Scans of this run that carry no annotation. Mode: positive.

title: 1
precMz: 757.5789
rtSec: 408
mz_values: [99.0363, 117.0845, 121.1030, 157.0957, 216.1461, 225.0434, 228.2077, 233.1838, 281.1984, 294.2030, 306.2098, 321.1998, 325.2194, 337.2107, 395.1701, 437.2506, 554.3685, 741.3486, 754.5035, 754.5883, 755.5653, 757.5797]
intensity_values: [3, 3, 3, 5, 3, 3, 3, 5, 4, 3, 3, 3, 3, 3, 3, 3, 4, 3, 4, 5, 3, 100]

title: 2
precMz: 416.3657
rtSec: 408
mz_values: [114.0896, 123.0360, 125.0585, 127.1558, 150.0426, 150.0700, 151.0719, 152.0807, 161.0883, 178.0912, 191.1066, 192.1078, 195.2078, 262.2010, 286.1130, 290.2164, 299.1324, 305.0618, 371.2555, 397.2478, 414.4368, 416.3658]
intensity_values: [3, 4, 3, 3, 3, 5, 49, 15, 4, 5, 14, 5, 4, 3, 4, 3, 4, 4, 5, 3, 3, 100]

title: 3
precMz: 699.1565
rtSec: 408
mz_values: [99.0778, 139.0854, 157.1195, 175.1310, 186.1209, 215.1463, 267.1875, 302.2146, 313.1977, 380.2481, 389.2489, 390.2590, 409.7706, 447.2999, 467.3258, 496.3257, 496.8352, 525.3519, 679.4744, 696.5215, 697.5465, 697.5649]
intensity_values: [63, 42, 67, 39, 77, 54, 42, 41, 85, 42, 41, 46, 55, 42, 38, 100, 47, 78, 37, 70, 63, 52]

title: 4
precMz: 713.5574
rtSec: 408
mz_values: [115.0721, 117.0890, 159.1385, 169.0833, 228.2027, 247.8250, 323.2619, 341.3224, 355.2792, 360.7652, 365.1416, 371.2461, 379.3217, 505.3342, 514.3976, 621.4123, 674.5264, 679.4580, 680.5252, 710.6079, 711.5255, 713.5558]
intensity_values: [5, 8, 6, 4, 3, 4, 3, 3, 4, 4, 3, 3, 3, 5, 4, 3, 5, 5, 4, 4, 7, 100]

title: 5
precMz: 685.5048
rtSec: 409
mz_values: [99.0780, 101.0921, 108.0812, 115.0721, 117.0888, 133.0729, 137.1058, 157.1065, 159.1352, 166.1247, 175.1314, 195.1447, 204.1492, 211.1326, 224.1696, 233.1725, 234.1769, 271.1922, 349.2691, 599.4199, 682.5586, 685.5020]
intensity_values: [24, 14, 23, 21, 37, 9, 13, 8, 14, 31, 74, 9, 14, 9, 13, 23, 14, 9, 8, 9, 13, 100]

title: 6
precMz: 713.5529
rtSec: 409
mz_values: [99.0776, 133.0967, 149.1299, 160.1370, 186.1286, 227.2034, 265.2073, 271.1134, 273.1846, 291.2105, 339.1951, 369.3477, 425.3068, 445.2729, 554.3674, 710.5963, 710.7969, 711.1309, 711.5816, 711.6102, 711.7388, 713.5521]
intensity_values: [2, 2, 2, 2, 2, 2, 2, 2, 4, 4, 2, 2, 2, 2, 3, 2, 2, 3, 3, 3, 3, 100]

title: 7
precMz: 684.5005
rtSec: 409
mz_values: [87.0388, 99.0790, 108.0830, 117.0879, 137.1026, 157.1229, 158.1215, 175.1315, 176.1382, 217.1791, 233.1756, 234.1755, 291.2191, 349.2492, 367.2669, 599.4352, 657.4665, 681.4893, 681.5577, 681.6108, 682.4959, 682.5797]
intensity_values: [16, 31, 39, 72, 13, 18, 8, 100, 11, 12, 29, 12, 12, 11, 16, 11, 11, 13, 39, 13, 8, 13]

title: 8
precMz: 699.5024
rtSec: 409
mz_values: [186.1211, 215.1655, 255.1582, 283.2613, 352.2090, 380.2426, 380.7476, 400.2616, 408.2583, 409.2674, 409.7722, 418.7923, 438.7840, 467.8083, 487.3296, 496.3377, 496.8523, 505.3363, 525.3474, 661.4461, 679.4546, 697.5616]
intensity_values: [100, 35, 34, 74, 36, 41, 48, 57, 46, 36, 45, 56, 49, 36, 35, 41, 45, 35, 85, 42, 35, 54]

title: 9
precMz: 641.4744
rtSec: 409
mz_values: [97.0612, 101.0924, 121.0128, 133.0795, 159.1379, 204.1885, 211.0920, 217.1069, 218.1024, 295.1932, 307.2887, 309.2747, 335.9459, 337.1013, 411.3715, 412.3651, 413.3621, 457.3503, 571.4965, 586.1701, 620.6042, 641.4738]
intensity_values: [5, 4, 4, 5, 6, 4, 4, 6, 5, 4, 5, 6, 5, 7, 4, 12, 5, 4, 4, 4, 5, 100]

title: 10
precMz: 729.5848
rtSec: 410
mz_values: [108.0824, 109.0256, 127.0685, 159.1352, 163.0744, 166.1246, 175.1311, 186.1202, 194.9908, 195.1400, 408.3829, 560.5609, 564.3081, 685.4362, 686.4250, 687.4593, 725.5817, 726.5867, 726.6339, 726.9370, 727.5976, 729.5826]
intensity_values: [4, 4, 3, 12, 3, 4, 8, 4, 3, 6, 4, 3, 4, 6, 3, 3, 11, 22, 7, 3, 9, 100]

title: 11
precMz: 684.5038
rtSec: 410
mz_values: [87.0367, 108.0656, 108.0816, 115.0723, 117.0868, 146.0867, 157.1205, 166.1271, 175.1321, 176.1366, 204.1532, 207.1502, 233.1744, 234.1768, 237.1029, 291.2160, 401.2210, 425.3096, 599.4352, 681.5684, 682.5532, 682.5952]
intensity_values: [10, 13, 58, 50, 100, 9, 18, 20, 62, 18, 15, 13, 42, 9, 10, 46, 10, 10, 13, 20, 18, 15]

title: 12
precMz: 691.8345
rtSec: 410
mz_values: [99.0762, 101.0932, 108.0828, 117.0860, 118.0891, 137.1033, 157.1041, 166.1259, 175.1351, 195.1472, 195.8050, 215.1514, 227.2020, 233.1743, 244.1703, 264.1796, 273.1909, 291.2166, 302.2133, 387.2556, 389.2483, 447.3020]
intensity_values: [26, 32, 74, 62, 18, 51, 27, 100, 31, 30, 18, 29, 74, 36, 37, 23, 21, 31, 33, 23, 18, 21]

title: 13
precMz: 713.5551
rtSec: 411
mz_values: [175.1342, 176.7917, 206.1488, 234.1792, 261.1286, 261.1903, 337.1017, 349.2546, 395.3309, 411.3590, 415.2381, 426.2905, 505.3213, 557.8501, 709.6149, 710.1232, 710.4702, 710.6082, 711.1357, 711.4865, 711.5878, 713.5554]
intensity_values: [6, 3, 2, 3, 2, 2, 2, 2, 2, 2, 2, 2, 2, 2, 3, 4, 2, 3, 3, 2, 5, 100]

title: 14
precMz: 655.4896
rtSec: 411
mz_values: [81.0247, 115.0685, 125.0854, 133.0763, 192.0697, 279.2232, 307.1150, 310.1897, 311.1485, 323.2295, 334.2126, 338.1053, 384.0692, 389.9740, 497.9644, 555.2468, 574.0042, 634.5607, 651.9885, 652.5314, 653.5306, 655.4888]
intensity_values: [6, 6, 5, 4, 4, 4, 4, 4, 5, 7, 4, 16, 4, 5, 4, 5, 5, 4, 4, 6, 25, 100]

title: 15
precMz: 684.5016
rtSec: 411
mz_values: [87.0413, 99.0764, 101.0926, 108.0843, 115.0705, 117.0880, 118.0898, 137.1032, 157.1164, 175.1307, 195.1487, 204.1510, 233.1744, 262.1964, 311.8899, 366.1429, 367.2710, 483.3452, 504.3313, 680.5521, 681.5573, 682.5782]
intensity_values: [21, 24, 10, 26, 24, 100, 10, 27, 18, 52, 22, 17, 68, 30, 11, 14, 14, 13, 12, 11, 23, 15]

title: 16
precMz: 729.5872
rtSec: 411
mz_values: [101.0913, 117.0859, 159.1363, 177.1194, 193.0155, 202.9637, 217.1796, 225.2234, 239.1085, 243.0869, 334.2386, 541.0682, 647.4238, 685.4359, 686.4553, 707.4512, 725.5833, 726.1704, 726.5986, 727.2133, 727.5961, 729.5829]
intensity_values: [11, 7, 8, 5, 4, 5, 7, 4, 4, 5, 6, 4, 5, 5, 5, 5, 15, 5, 24, 6, 14, 100]

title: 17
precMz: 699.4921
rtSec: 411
mz_values: [117.0872, 149.1305, 157.1167, 267.1772, 273.1779, 283.2554, 337.1067, 371.2384, 383.2639, 385.1858, 400.2591, 438.2814, 438.7856, 447.3168, 467.3061, 496.3303, 505.3289, 563.3703, 583.3895, 621.4261, 661.9551, 669.4595]
intensity_values: [79, 62, 79, 83, 92, 63, 46, 51, 87, 46, 78, 90, 71, 52, 99, 57, 47, 68, 100, 55, 48, 62]

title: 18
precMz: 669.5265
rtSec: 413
mz_values: [81.0260, 87.0824, 97.0566, 121.0111, 175.1344, 207.1269, 233.1715, 237.1401, 239.1150, 243.1452, 339.2261, 365.1351, 440.2083, 445.3699, 507.4352, 548.3186, 579.2886, 631.4265, 654.5027, 666.5627, 667.5510, 669.5291]
intensity_values: [2, 1, 2, 2, 2, 2, 2, 3, 2, 2, 4, 3, 2, 2, 2, 2, 2, 2, 3, 2, 3, 100]

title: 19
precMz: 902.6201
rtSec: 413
mz_values: [81.0663, 157.1039, 157.1246, 159.1409, 243.1843, 244.1600, 293.1967, 319.0244, 319.6926, 387.2523, 389.2653, 493.8033, 662.0723, 777.6905, 854.5812, 899.1369, 899.4778, 899.6659, 900.1437, 900.6346, 900.7438, 902.6205]
intensity_values: [5, 7, 13, 6, 7, 6, 7, 6, 6, 5, 9, 5, 7, 5, 8, 8, 8, 22, 12, 25, 12, 100]

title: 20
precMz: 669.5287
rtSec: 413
mz_values: [103.0755, 233.1530, 235.1954, 239.1007, 306.9417, 320.6756, 339.2273, 365.1443, 439.3470, 507.4275, 583.4339, 629.8804, 643.6052, 645.5822, 654.5943, 666.4363, 667.2564, 667.3932, 667.4730, 667.5526, 667.5895, 669.5289]
intensity_values: [1, 2, 1, 1, 1, 1, 4, 2, 1, 1, 1, 1, 1, 1, 1, 1, 1, 3, 1, 2, 2, 100]

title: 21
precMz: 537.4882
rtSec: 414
mz_values: [165.1681, 177.1166, 262.2540, 263.2448, 264.2794, 267.1234, 281.2961, 282.2816, 283.2892, 299.3086, 330.8094, 342.7244, 381.8060, 398.3305, 426.7985, 453.7949, 467.0466, 471.7947, 489.8036, 518.5198, 535.3970, 537.4916]
intensity_values: [12, 18, 37, 12, 12, 11, 25, 32, 12, 27, 12, 12, 14, 21, 20, 15, 14, 23, 48, 13, 15, 100]

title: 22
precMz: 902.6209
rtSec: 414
mz_values: [89.0567, 117.0858, 133.0824, 166.1246, 206.1305, 215.1427, 244.1676, 265.1859, 293.2065, 331.2270, 383.3668, 459.2768, 472.2609, 503.3316, 679.4687, 795.5458, 796.5588, 892.9832, 899.6439, 900.1478, 900.6370, 902.6226]
intensity_values: [2, 3, 3, 2, 2, 3, 2, 4, 2, 5, 4, 5, 2, 2, 4, 4, 3, 3, 3, 10, 5, 100]

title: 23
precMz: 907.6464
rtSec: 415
mz_values: [157.1166, 166.1218, 175.1310, 233.1698, 242.1869, 329.2542, 338.1110, 581.8698, 803.5717, 873.9510, 903.1221, 903.6235, 903.8542, 904.1229, 904.6396, 904.6789, 904.7284, 904.8544, 905.1199, 905.6673, 905.7018, 907.6410]
intensity_values: [5, 3, 8, 6, 4, 4, 4, 4, 4, 4, 38, 68, 5, 24, 13, 10, 10, 5, 4, 4, 6, 100]

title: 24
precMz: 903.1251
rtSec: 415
mz_values: [99.0773, 159.1399, 171.1407, 175.1329, 186.1261, 265.1852, 383.3708, 384.3603, 564.3702, 621.4259, 737.4779, 795.5379, 817.8825, 822.6066, 899.6461, 900.1439, 900.2161, 900.6362, 900.7076, 901.1479, 901.6141, 903.1218]
intensity_values: [3, 5, 2, 2, 2, 2, 4, 2, 2, 2, 2, 2, 2, 2, 2, 12, 2, 8, 3, 5, 21, 100]

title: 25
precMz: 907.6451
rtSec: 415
mz_values: [101.0930, 159.1313, 171.0789, 175.1292, 195.0217, 195.1480, 197.0331, 233.1743, 347.7024, 419.3109, 503.3035, 902.9703, 903.1224, 903.6275, 904.1232, 904.2496, 904.4548, 904.6188, 904.6850, 905.1262, 905.6782, 907.6487]
intensity_values: [5, 7, 3, 4, 3, 4, 3, 5, 3, 3, 3, 4, 47, 79, 25, 3, 3, 13, 5, 5, 4, 100]

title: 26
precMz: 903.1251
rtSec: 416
mz_values: [175.1365, 217.1804, 233.1754, 273.1870, 302.2095, 383.3637, 447.2993, 459.2781, 460.2798, 460.3176, 503.3129, 563.3738, 621.4253, 661.4489, 738.5076, 795.5532, 899.6548, 900.1447, 900.6472, 901.1461, 901.6138, 903.1235]
intensity_values: [1, 1, 1, 2, 2, 1, 2, 5, 1, 1, 2, 2, 2, 2, 2, 2, 1, 7, 12, 8, 7, 100]

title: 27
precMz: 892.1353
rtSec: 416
mz_values: [99.0733, 101.0920, 115.0717, 117.0888, 157.1214, 175.1298, 186.1240, 215.1434, 244.1643, 273.1873, 302.2062, 331.2283, 360.2505, 389.2629, 447.2889, 505.3349, 561.3672, 563.3776, 621.4242, 853.5830, 888.1045, 888.6015]
intensity_values: [35, 30, 66, 71, 44, 62, 75, 45, 53, 100, 81, 54, 59, 56, 48, 64, 32, 29, 49, 35, 32, 62]

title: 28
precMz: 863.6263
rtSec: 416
mz_values: [87.0379, 101.0876, 117.0869, 161.1333, 186.1309, 317.2250, 318.6631, 383.3583, 432.1220, 507.3817, 843.6247, 859.5492, 859.6477, 859.9348, 860.6416, 860.6804, 860.9375, 861.2562, 861.4879, 861.5933, 861.6592, 863.6212]
intensity_values: [2, 3, 2, 2, 1, 2, 1, 2, 2, 1, 1, 2, 7, 2, 4, 3, 2, 3, 3, 3, 2, 100]

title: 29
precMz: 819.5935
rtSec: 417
mz_values: [101.0955, 115.0733, 117.0873, 175.1296, 179.1212, 262.1825, 351.2385, 380.2537, 383.3652, 384.3682, 416.2563, 438.7913, 468.3142, 775.2316, 808.0563, 815.6274, 816.2155, 816.6279, 816.9357, 817.4363, 817.6267, 819.5941]
intensity_values: [1, 2, 3, 2, 1, 1, 1, 1, 1, 3, 1, 1, 1, 1, 1, 6, 1, 5, 1, 1, 3, 100]

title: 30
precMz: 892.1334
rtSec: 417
mz_values: [99.0747, 101.0917, 157.1008, 157.1188, 175.1321, 186.1226, 215.1441, 244.1652, 273.1890, 302.2095, 302.7099, 331.7318, 389.2643, 447.2925, 505.3380, 563.3734, 621.4234, 679.4609, 737.5018, 795.5369, 796.5576, 888.1027]
intensity_values: [39, 34, 31, 45, 50, 58, 71, 98, 100, 98, 42, 32, 33, 44, 61, 39, 40, 37, 48, 30, 33, 43]

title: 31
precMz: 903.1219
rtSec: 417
mz_values: [87.0409, 117.0910, 157.1138, 159.1382, 175.1294, 186.1284, 215.1467, 294.2098, 389.2639, 429.2858, 447.2900, 459.2784, 563.3772, 621.4163, 679.4590, 737.5092, 900.1324, 900.6503, 901.1452, 901.2881, 901.5963, 903.1259]
intensity_values: [2, 1, 2, 1, 1, 2, 2, 1, 2, 2, 2, 2, 2, 2, 2, 3, 6, 5, 4, 2, 4, 100]

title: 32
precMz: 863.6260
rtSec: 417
mz_values: [87.0419, 97.0612, 99.0766, 117.0846, 159.1352, 173.1284, 217.1860, 236.1687, 250.2552, 309.2360, 378.2863, 383.3714, 554.3676, 670.8511, 807.6841, 859.5525, 859.6551, 860.2388, 860.6635, 861.5946, 861.6641, 863.6248]
intensity_values: [2, 2, 2, 2, 2, 2, 2, 2, 2, 2, 2, 2, 2, 2, 2, 2, 9, 3, 7, 2, 7, 100]

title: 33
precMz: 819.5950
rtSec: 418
mz_values: [117.0904, 137.1043, 146.1194, 149.1259, 174.1223, 175.1308, 221.1420, 233.1723, 236.1716, 249.1419, 251.8175, 291.2120, 371.2254, 384.3808, 409.2608, 525.8468, 541.4535, 815.5508, 815.6381, 816.6454, 817.6387, 819.5958]
intensity_values: [2, 1, 1, 1, 1, 2, 1, 1, 1, 1, 1, 1, 1, 1, 1, 1, 1, 1, 5, 5, 1, 100]

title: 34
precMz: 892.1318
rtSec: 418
mz_values: [99.0767, 117.0853, 157.1170, 175.1315, 186.1222, 215.1430, 233.1735, 244.1643, 273.1923, 291.2118, 302.2067, 331.2288, 389.2545, 447.2986, 505.3347, 563.3738, 621.4178, 679.4578, 737.5087, 795.5398, 796.5580, 853.5795]
intensity_values: [44, 63, 41, 91, 97, 54, 37, 92, 79, 35, 73, 77, 53, 100, 100, 60, 51, 48, 39, 42, 36, 42]

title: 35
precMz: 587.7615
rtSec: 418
mz_values: [81.0666, 87.0404, 99.0768, 108.0813, 117.0873, 137.1039, 166.1254, 175.1320, 186.1260, 195.1500, 204.1562, 210.9262, 233.1816, 236.2432, 309.0750, 373.1820, 521.2336, 541.3967, 558.0188, 584.5251, 585.3260, 586.0480]
intensity_values: [7, 10, 11, 15, 100, 7, 21, 30, 6, 17, 14, 6, 12, 6, 8, 6, 7, 8, 28, 7, 6, 46]

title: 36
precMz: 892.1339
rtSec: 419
mz_values: [99.0755, 117.0865, 157.1003, 157.1190, 159.1330, 175.1310, 186.1235, 215.1431, 233.1756, 244.1639, 273.1877, 302.2049, 302.7063, 331.2310, 360.2499, 447.2928, 505.3289, 563.3782, 621.4206, 679.4650, 737.5027, 795.5475]
intensity_values: [45, 61, 35, 37, 30, 55, 69, 72, 72, 77, 100, 61, 30, 30, 39, 58, 48, 38, 50, 50, 74, 51]

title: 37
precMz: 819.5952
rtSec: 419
mz_values: [117.0887, 117.1016, 166.1220, 217.1798, 228.8183, 233.1723, 236.1627, 287.1902, 291.2228, 302.2068, 367.2327, 384.3662, 458.9922, 495.0864, 513.8376, 525.8548, 804.9551, 813.2731, 815.6302, 816.6331, 817.6336, 819.5937]
intensity_values: [3, 2, 2, 2, 2, 4, 2, 3, 3, 2, 2, 4, 2, 2, 2, 2, 2, 2, 10, 10, 11, 100]

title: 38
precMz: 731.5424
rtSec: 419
mz_values: [101.0920, 165.1535, 175.1323, 207.1285, 217.1787, 227.2066, 233.1750, 309.2819, 310.2845, 384.3723, 397.3904, 629.6628, 727.6023, 728.0260, 728.5286, 728.5764, 729.5474, 731.5434]
intensity_values: [1, 1, 1, 1, 1, 1, 1, 1, 1, 1, 1, 1, 2, 1, 1, 1, 1, 100]

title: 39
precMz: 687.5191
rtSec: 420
mz_values: [87.0388, 108.0815, 115.0720, 117.0867, 137.1093, 175.1318, 186.1219, 195.1503, 215.1475, 233.1746, 291.2152, 305.1544, 389.2591, 513.2623, 569.3308, 570.3276, 625.3773, 626.3926, 685.3981, 685.4512, 685.5557, 687.5164]
intensity_values: [4, 19, 6, 13, 4, 18, 5, 3, 3, 10, 4, 4, 3, 7, 4, 4, 7, 6, 3, 5, 3, 100]

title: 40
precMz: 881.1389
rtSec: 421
mz_values: [87.0389, 99.0747, 101.0923, 108.0835, 115.0705, 117.0879, 137.1052, 157.1203, 159.1384, 166.1247, 175.1322, 195.1486, 204.1520, 233.1729, 262.1973, 271.1994, 291.2194, 349.2618, 483.3508, 876.6339, 877.6215, 877.6696]
intensity_values: [27, 20, 32, 23, 50, 64, 40, 34, 18, 54, 100, 28, 29, 66, 31, 17, 31, 32, 28, 28, 38, 17]

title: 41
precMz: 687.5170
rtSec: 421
mz_values: [99.0762, 101.0930, 108.0831, 115.0726, 117.0862, 137.1056, 175.1329, 233.1760, 291.2184, 425.3157, 513.2590, 569.3199, 625.3849, 626.3829, 684.5445, 684.5737, 685.4455, 685.5558, 687.5173]
intensity_values: [1, 1, 2, 2, 2, 2, 2, 2, 1, 1, 1, 1, 2, 1, 1, 1, 2, 1, 100]

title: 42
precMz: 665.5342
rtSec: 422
mz_values: [117.0855, 135.1179, 147.1258, 165.1567, 175.1457, 203.1711, 221.1394, 229.1976, 283.1760, 284.1749, 301.2899, 383.3679, 384.3765, 385.3597, 439.2039, 495.2671, 496.2815, 551.3211, 607.3985, 608.3942, 663.4550, 663.5359]
intensity_values: [8, 6, 5, 5, 6, 5, 8, 7, 29, 14, 8, 100, 13, 6, 6, 15, 10, 18, 20, 12, 36, 5]

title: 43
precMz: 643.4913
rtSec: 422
mz_values: [259.1155, 261.1286, 375.1935, 397.3883, 407.2997, 442.3577, 444.7998, 576.7546, 620.2888, 640.5313, 640.6270, 641.2017, 641.5602, 643.4919]
intensity_values: [1, 1, 1, 1, 1, 1, 1, 1, 1, 1, 1, 1, 1, 100]

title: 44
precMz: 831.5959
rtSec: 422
mz_values: [99.0833, 152.1053, 159.1337, 166.1284, 176.1279, 195.7999, 196.1392, 237.0570, 298.8730, 337.2331, 341.2610, 409.1798, 415.2476, 476.1912, 487.3238, 544.1287, 603.4017, 815.4504, 827.6389, 828.6427, 829.0447, 831.5966]
intensity_values: [1, 1, 3, 1, 1, 2, 1, 1, 1, 1, 1, 1, 1, 1, 1, 2, 1, 1, 2, 1, 2, 100]

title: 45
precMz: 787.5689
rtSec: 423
mz_values: [117.0883, 126.0591, 134.0844, 157.1183, 159.1349, 166.1241, 175.1345, 177.1135, 195.1441, 195.8044, 233.1744, 236.1697, 279.2043, 360.2593, 505.3399, 621.4167, 737.4863, 783.6444, 784.5582, 784.6116, 785.5883, 787.5690]
intensity_values: [3, 1, 1, 2, 1, 2, 3, 1, 2, 2, 2, 1, 1, 1, 1, 1, 1, 1, 1, 2, 1, 100]

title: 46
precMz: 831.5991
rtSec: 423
mz_values: [108.0830, 117.0827, 133.0816, 157.1288, 175.1346, 206.1393, 207.1470, 217.1767, 244.1727, 320.7887, 349.2610, 415.2524, 416.2807, 425.3104, 447.3026, 449.3415, 612.9094, 670.4794, 671.6036, 828.6343, 829.2960, 831.5958]
intensity_values: [3, 5, 3, 2, 3, 4, 2, 3, 3, 3, 3, 3, 3, 4, 3, 3, 3, 3, 4, 6, 2, 100]

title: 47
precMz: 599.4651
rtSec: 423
mz_values: [108.0820, 177.1074, 179.0080, 185.2254, 195.0049, 205.1630, 217.1033, 241.2073, 248.0545, 295.1412, 342.2197, 395.3709, 409.2602, 435.2994, 447.2888, 463.3951, 507.4162, 592.4410, 596.3439, 597.0516, 597.4613, 599.4645]
intensity_values: [2, 2, 2, 1, 1, 1, 2, 2, 1, 2, 2, 2, 2, 2, 2, 1, 8, 2, 2, 1, 9, 100]

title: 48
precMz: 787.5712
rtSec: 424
mz_values: [117.0872, 137.1050, 159.1338, 166.1243, 168.1049, 175.1349, 195.1451, 235.1630, 253.1873, 261.1056, 262.1756, 317.9127, 323.7314, 349.2513, 399.0504, 447.2989, 506.3429, 737.4861, 783.6375, 785.5359, 785.6058, 787.5721]
intensity_values: [3, 2, 2, 2, 1, 3, 2, 2, 2, 1, 1, 2, 1, 1, 1, 1, 2, 1, 2, 2, 2, 100]

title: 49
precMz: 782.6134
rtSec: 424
mz_values: [83.0793, 97.0656, 99.0762, 117.0882, 126.0178, 139.1495, 140.1482, 175.1327, 215.1619, 233.1740, 255.2066, 291.2166, 328.1976, 371.2262, 439.7641, 443.2126, 593.3223, 778.5535, 779.0420, 779.5486, 780.0433, 782.6140]
intensity_values: [25, 20, 19, 62, 18, 17, 22, 30, 28, 57, 24, 55, 18, 22, 19, 20, 17, 64, 100, 70, 25, 99]

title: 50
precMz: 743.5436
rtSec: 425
mz_values: [81.0339, 87.0401, 99.0766, 101.0926, 115.0732, 117.0887, 166.1264, 175.1311, 233.1734, 234.1796, 267.0923, 309.2328, 309.2707, 349.2576, 425.3045, 433.3030, 462.3846, 739.6007, 740.5889, 741.3386, 741.6036, 743.5426]
intensity_values: [1, 1, 1, 1, 1, 2, 2, 6, 3, 1, 1, 1, 1, 1, 1, 1, 1, 1, 2, 1, 1, 100]

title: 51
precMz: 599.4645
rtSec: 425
mz_values: [194.9983, 216.1408, 228.9997, 251.0415, 263.1068, 355.2879, 356.3036, 415.7740, 472.2297, 507.3325, 507.4268, 508.4374, 512.3672, 519.3261, 539.4608, 554.8871, 581.4315, 582.3665, 584.4381, 596.2246, 597.4675, 599.4647]
intensity_values: [1, 1, 2, 1, 1, 2, 2, 2, 1, 2, 5, 1, 2, 2, 1, 2, 2, 2, 1, 1, 9, 100]

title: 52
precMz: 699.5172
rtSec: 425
mz_values: [81.0272, 108.0806, 117.0870, 133.0869, 134.9645, 166.1246, 173.0767, 175.1345, 186.1262, 227.1449, 229.1487, 272.1866, 337.1140, 351.2263, 383.3263, 554.3568, 653.4377, 696.5572, 696.5919, 697.4653, 697.5590, 699.5189]
intensity_values: [1, 1, 3, 1, 1, 2, 3, 2, 1, 1, 1, 1, 1, 1, 1, 2, 1, 2, 2, 2, 2, 100]

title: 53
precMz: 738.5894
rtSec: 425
mz_values: [87.0415, 117.0861, 133.0822, 139.1480, 140.1474, 175.1282, 215.1734, 233.1737, 255.2104, 256.2124, 283.1772, 306.2081, 327.1988, 342.3351, 395.3703, 396.3681, 425.2231, 434.2927, 505.3825, 553.5004, 736.5297, 738.5841]
intensity_values: [13, 25, 12, 15, 15, 40, 15, 34, 22, 15, 13, 14, 69, 11, 66, 12, 19, 13, 12, 16, 11, 100]

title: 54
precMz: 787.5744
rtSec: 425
mz_values: [101.0922, 108.0794, 115.0709, 117.0879, 137.1034, 159.1363, 166.1246, 175.1291, 195.1491, 215.1480, 233.1739, 254.1840, 261.1106, 271.7257, 360.2601, 621.4327, 737.4981, 762.5245, 783.5278, 785.5377, 785.9894, 787.5722]
intensity_values: [9, 5, 7, 20, 11, 7, 11, 5, 8, 6, 15, 6, 7, 5, 8, 7, 6, 5, 5, 10, 6, 100]

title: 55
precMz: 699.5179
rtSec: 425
mz_values: [108.0814, 117.0873, 139.1483, 153.1588, 173.0785, 215.1372, 233.1718, 247.8229, 264.1814, 283.1713, 306.2069, 309.2745, 397.3785, 490.6887, 554.4105, 633.4481, 663.4624, 668.9178, 680.5759, 684.7209, 697.7827, 699.5190]
intensity_values: [1, 1, 1, 1, 1, 1, 1, 1, 1, 1, 1, 1, 1, 1, 1, 1, 1, 1, 1, 1, 1, 100]

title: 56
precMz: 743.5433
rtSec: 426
mz_values: [102.0914, 108.0840, 115.0719, 117.0873, 156.0863, 204.1542, 215.1071, 233.1771, 234.1761, 273.2076, 299.1012, 309.2898, 378.1760, 400.1643, 435.3012, 550.4250, 654.3840, 708.5184, 740.5933, 741.5805, 741.6593, 743.5432]
intensity_values: [1, 2, 1, 2, 1, 3, 1, 5, 1, 2, 1, 1, 1, 1, 1, 1, 1, 1, 2, 3, 1, 100]

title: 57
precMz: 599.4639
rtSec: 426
mz_values: [117.0882, 124.0784, 178.9995, 193.7696, 194.9882, 231.0056, 312.7365, 343.1641, 351.2372, 355.2700, 356.2940, 383.3099, 411.3656, 423.1519, 451.4488, 507.4211, 508.4020, 509.4236, 510.4001, 597.3030, 597.4618, 599.4644]
intensity_values: [4, 6, 4, 4, 6, 6, 4, 8, 4, 6, 6, 6, 9, 4, 5, 10, 5, 7, 5, 4, 28, 100]

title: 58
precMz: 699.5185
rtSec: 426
mz_values: [117.0880, 173.0772, 233.1804, 234.1759, 291.2116, 678.6824, 696.5770, 697.5707, 699.5164]
intensity_values: [1, 1, 1, 1, 1, 1, 1, 1, 100]

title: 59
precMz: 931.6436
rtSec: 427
mz_values: [117.0844, 133.0883, 169.0544, 209.0153, 233.1414, 244.1745, 321.1109, 328.2482, 387.2318, 398.3263, 426.3184, 447.3071, 449.2069, 592.9227, 618.3691, 662.4422, 737.5184, 738.5078, 854.6006, 929.1631, 929.6335, 931.6396]
intensity_values: [6, 4, 4, 6, 3, 4, 4, 3, 4, 4, 3, 3, 3, 4, 3, 3, 4, 3, 4, 17, 6, 100]

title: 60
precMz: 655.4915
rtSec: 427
mz_values: [217.1038, 227.1303, 247.0550, 283.2678, 284.2845, 311.2946, 337.0994, 338.0941, 339.1088, 579.5461, 618.4161, 626.7107, 634.8613, 641.5126, 651.9568, 652.9079, 653.3204, 653.4714, 653.5337, 653.6594, 653.7749, 655.4905]
intensity_values: [1, 1, 1, 1, 1, 1, 1, 1, 1, 1, 1, 1, 1, 1, 1, 1, 1, 1, 1, 1, 1, 100]

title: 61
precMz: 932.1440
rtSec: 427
mz_values: [134.0850, 176.1184, 366.1227, 457.2766, 457.3184, 476.7495, 494.2921, 594.2473, 621.4276, 679.4549, 743.5507, 795.5150, 853.5687, 896.9740, 928.6777, 929.0168, 929.1659, 929.6656, 930.1584, 930.2356, 930.6235, 932.1422]
intensity_values: [2, 3, 2, 4, 3, 3, 3, 2, 2, 2, 2, 6, 4, 3, 3, 3, 17, 14, 8, 3, 14, 100]

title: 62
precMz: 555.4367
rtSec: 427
mz_values: [113.0566, 115.9643, 133.0818, 162.9940, 166.0625, 197.0387, 198.0553, 211.1960, 216.8782, 232.0106, 284.1762, 313.3115, 323.1797, 331.8493, 413.3997, 498.5987, 545.4335, 552.3869, 552.4722, 553.3010, 553.4872, 555.4370]
intensity_values: [8, 7, 7, 6, 9, 6, 6, 6, 6, 6, 6, 9, 6, 6, 6, 8, 6, 6, 9, 11, 14, 100]

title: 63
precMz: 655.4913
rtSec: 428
mz_values: [117.0867, 137.1316, 155.1475, 166.1238, 204.1644, 205.1425, 261.1308, 311.1542, 337.0998, 338.1112, 339.1195, 433.3120, 504.0069, 594.0145, 603.3796, 640.0583, 647.7734, 653.3615, 653.3979, 653.4530, 653.9559, 655.4916]
intensity_values: [1, 1, 1, 1, 1, 1, 1, 1, 3, 3, 2, 1, 1, 1, 1, 1, 1, 1, 1, 2, 1, 100]

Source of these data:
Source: Homo sapiens
Acquired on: maXis
Study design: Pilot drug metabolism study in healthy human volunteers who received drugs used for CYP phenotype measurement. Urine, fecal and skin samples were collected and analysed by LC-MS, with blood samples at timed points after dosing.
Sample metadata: clinical group: healthy; material: skin
Dataset: DrugMetabolism
